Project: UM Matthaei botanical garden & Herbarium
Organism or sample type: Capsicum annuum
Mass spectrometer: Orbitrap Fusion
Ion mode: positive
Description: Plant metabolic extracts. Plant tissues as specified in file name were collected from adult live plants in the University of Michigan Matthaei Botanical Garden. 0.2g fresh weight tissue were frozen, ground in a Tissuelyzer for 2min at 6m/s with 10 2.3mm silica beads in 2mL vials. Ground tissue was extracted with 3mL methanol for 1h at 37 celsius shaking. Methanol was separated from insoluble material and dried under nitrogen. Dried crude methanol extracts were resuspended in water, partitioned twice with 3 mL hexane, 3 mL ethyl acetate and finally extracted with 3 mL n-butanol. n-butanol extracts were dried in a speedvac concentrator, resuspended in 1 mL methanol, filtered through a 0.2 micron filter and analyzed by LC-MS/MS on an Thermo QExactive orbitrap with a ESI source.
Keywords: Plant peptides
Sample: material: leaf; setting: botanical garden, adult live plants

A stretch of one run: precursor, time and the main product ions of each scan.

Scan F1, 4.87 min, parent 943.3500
351.087 18
381.096 5
383.112 100
399.131 3
411.110 3
429.117 5
512.133 4
516.163 4
518.181 69
544.158 9

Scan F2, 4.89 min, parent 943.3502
351.086 18
357.134 4
367.119 5
381.096 5
383.112 100
399.130 3
516.165 2
518.181 51
544.159 9
679.228 2

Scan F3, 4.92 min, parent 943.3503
351.086 18
355.047 3
367.117 3
383.062 5
383.112 100
399.126 4
512.137 4
518.181 67
544.160 6
867.144 3

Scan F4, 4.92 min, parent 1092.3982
207.065 4
231.064 5
351.084 14
357.133 5
381.097 3
383.112 100
392.113 4
518.181 71
544.160 5
546.176 4

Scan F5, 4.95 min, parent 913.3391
231.065 4
351.086 16
357.134 3
367.118 3
381.097 3
383.112 100
399.130 3
518.181 54
531.164 4
544.161 6

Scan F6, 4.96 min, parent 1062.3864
231.065 8
337.223 5
351.087 19
383.112 100
392.113 7
412.137 5
518.182 59
531.163 5
546.175 8
756.216 5

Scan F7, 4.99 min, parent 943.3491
231.065 3
351.086 17
357.134 3
383.112 100
427.101 4
518.181 68
544.161 5
561.179 3
562.169 2
745.803 3

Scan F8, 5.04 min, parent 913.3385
293.083 3
351.086 15
357.135 3
367.118 4
381.096 4
383.112 100
392.112 4
399.130 6
518.181 65
531.164 4

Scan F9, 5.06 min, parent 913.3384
162.056 3
231.065 3
351.085 15
357.134 4
381.096 3
383.112 100
399.130 4
518.181 66
531.166 4
544.159 4

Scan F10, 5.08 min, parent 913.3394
119.137 3
231.064 4
351.085 14
357.134 3
383.112 100
448.924 3
518.180 55
531.159 3
544.159 5
679.228 3

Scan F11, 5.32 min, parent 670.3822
113.058 12
121.099 2
141.052 2
277.180 3
345.242 10
347.258 2
406.331 5
584.379 2
626.389 42
670.379 100

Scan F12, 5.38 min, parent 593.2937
71.050 1
107.086 1
207.065 4
385.147 56
535.253 2
575.282 11
593.293 100

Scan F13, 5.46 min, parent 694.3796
81.071 3
82.066 8
93.071 5
110.097 100
121.102 4
189.164 2
224.129 7
428.316 44
430.331 3
694.385 11

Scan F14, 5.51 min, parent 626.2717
121.065 15
138.092 5
180.102 25
275.139 4
285.123 100
303.134 42
429.166 24
447.176 58
584.263 9
626.271 67

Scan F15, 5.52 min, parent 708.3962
56.988 5
56.991 5
124.112 100
125.144 6
301.937 7
442.331 39
473.482 7
708.391 24

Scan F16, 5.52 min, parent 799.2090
109.029 2
115.039 3
127.039 3
159.044 16
187.039 2
205.049 12
301.071 100
331.081 2
747.037 3

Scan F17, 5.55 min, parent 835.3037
285.123 50
303.133 25
339.098 35
355.092 21
383.087 100
401.098 70
438.202 15
623.211 27
641.224 68
673.249 66

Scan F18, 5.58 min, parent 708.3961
58.954 3
96.082 5
124.112 100
231.137 4
355.135 4
442.332 12
444.348 7
460.338 5
633.017 4
708.395 38

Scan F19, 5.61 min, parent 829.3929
120.081 5
137.071 5
146.060 9
250.155 100
293.129 9
310.192 12
336.409 3
338.186 15
356.196 10
829.389 6

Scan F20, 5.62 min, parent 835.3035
339.097 20
355.092 24
357.109 8
365.077 10
383.087 100
401.098 69
438.203 11
623.214 15
641.224 71
673.251 31

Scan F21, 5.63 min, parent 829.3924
146.061 9
250.155 100
265.133 4
293.128 7
310.192 10
338.187 8
356.195 4
474.199 4
756.290 4
829.390 11

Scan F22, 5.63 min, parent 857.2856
207.066 6
307.106 4
393.104 4
411.115 6
619.218 4
645.195 6
663.207 20
677.220 12
695.231 100
857.281 6

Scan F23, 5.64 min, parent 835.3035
285.123 8
339.097 20
355.092 24
383.087 100
401.097 66
438.201 8
597.232 9
623.213 11
641.224 74
673.249 40

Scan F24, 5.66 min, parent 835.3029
285.124 51
303.133 25
355.091 21
365.076 16
383.087 100
401.097 77
623.214 16
641.224 69
655.236 18
673.250 46

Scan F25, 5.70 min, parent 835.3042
339.098 30
355.092 25
357.108 13
365.078 13
383.087 100
401.098 77
595.218 13
623.212 20
641.224 80
673.250 22

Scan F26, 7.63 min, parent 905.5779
257.892 3
268.133 3
306.743 3
567.260 58
609.263 5
620.208 3
626.272 47
627.281 100
788.949 3
905.579 74

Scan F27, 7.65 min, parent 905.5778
92.898 2
328.381 2
559.920 3
567.261 51
595.255 5
609.260 3
626.273 47
627.281 100
905.578 73

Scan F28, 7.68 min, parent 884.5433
533.217 17
534.224 8
545.218 28
547.234 19
548.236 10
605.239 31
606.246 26
607.254 17
608.258 14
884.543 100

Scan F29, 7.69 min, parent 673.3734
177.088 42
207.099 100
253.140 4
283.151 59
301.161 7
329.193 2
377.216 2

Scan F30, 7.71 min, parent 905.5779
566.248 2
567.260 57
595.258 5
626.273 40
627.281 100
747.048 2
905.578 68

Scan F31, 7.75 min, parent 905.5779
553.228 2
567.260 51
595.257 5
626.272 46
627.281 100
905.577 75

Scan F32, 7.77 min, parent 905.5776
553.232 3
566.249 2
567.260 59
595.254 5
609.272 3
626.273 38
627.281 100
905.577 69

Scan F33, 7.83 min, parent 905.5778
566.250 3
567.260 48
595.254 4
609.263 2
626.273 41
626.377 2
627.281 100
747.187 2
905.578 73

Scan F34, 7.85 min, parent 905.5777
567.260 50
595.254 5
609.267 3
626.272 38
627.281 100
905.578 68

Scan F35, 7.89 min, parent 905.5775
567.259 50
595.256 5
609.266 3
626.272 46
627.281 100
905.578 74

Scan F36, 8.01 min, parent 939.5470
524.168 6
529.207 2
556.196 5
569.204 5
587.213 3
597.198 13
601.228 3
629.224 100
647.234 5
661.250 99

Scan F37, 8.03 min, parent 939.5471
524.166 4
529.209 3
556.195 29
557.198 3
569.202 5
597.198 7
601.230 3
629.224 98
647.235 6
661.250 100

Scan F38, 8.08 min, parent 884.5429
533.217 17
534.223 7
545.218 30
547.234 14
605.239 31
606.246 25
607.255 11
608.257 9
852.518 7
884.543 100

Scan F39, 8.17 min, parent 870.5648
519.239 10
520.247 7
531.239 12
533.254 6
548.278 5
591.260 9
592.267 22
593.275 9
594.279 7
870.564 100

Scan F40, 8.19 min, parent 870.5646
519.238 12
520.246 8
531.239 11
533.254 8
548.278 6
591.259 10
592.267 24
593.274 10
594.278 7
870.563 100

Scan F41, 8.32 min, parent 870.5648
519.239 10
520.247 7
531.239 10
533.255 6
548.278 5
591.260 9
592.267 21
593.275 9
594.279 7
870.564 100

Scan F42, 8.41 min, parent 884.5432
533.217 16
534.223 9
545.218 30
547.233 16
548.236 8
605.239 33
606.246 24
607.253 15
608.258 13
884.543 100

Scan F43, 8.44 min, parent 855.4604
282.979 28
300.990 23
313.273 12
317.179 11
335.259 10
577.235 84
595.245 18
599.220 76
617.231 10
855.459 100
